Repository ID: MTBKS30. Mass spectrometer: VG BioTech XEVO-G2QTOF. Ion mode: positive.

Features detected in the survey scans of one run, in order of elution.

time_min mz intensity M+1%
5.81 431.214 1.4e2 -
5.81 1114.747 1.8e2 -
5.81 171.994 1.6e2 -
5.81 503.196 1.3e2 -
5.81 1110.325 1.3e2 -
5.84 130.964 2.8e2 -
5.84 531.201 2.1e2 -
5.84 225.185 1.8e2 -
5.84 149.931 1.3e2 -
5.84 745.123 2.2e2 -
5.84 265.178 1.2e2 -
5.85 591.148 2.5e2 -
5.85 171.141 2.1e2 -
5.87 591.158 2.5e2 -
5.89 459.166 3.3e2 -
5.89 1039.384 3.0e2 90
5.89 1140.386 2.8e2 -
5.89 749.112 1.5e2 -
5.89 486.205 1.4e2 -
5.89 643.400 1.3e2 -
5.89 1040.372 1.3e2 -
5.89 750.141 1.2e2 -
5.91 721.123 1.8e2 -
5.92 493.184 2.6e2 -
5.93 749.146 2.3e2 -
5.97 643.384 2.2e2 -
5.97 188.960 1.9e2 -
5.97 169.085 1.1e2 -
5.97 163.040 2.2e2 -
5.97 1076.871 2.1e2 -
5.97 169.975 1.8e2 -
5.97 1256.205 1.6e2 -
5.98 1194.904 1.9e2 -
5.98 203.178 1.4e2 -
5.98 158.985 1.1e2 -
5.99 969.517 2.8e2 -
5.99 109.101 1.1e2 -
5.99 1110.187 1.3e2 -
5.99 1077.045 1.3e2 -
5.99 1263.023 1.2e2 -
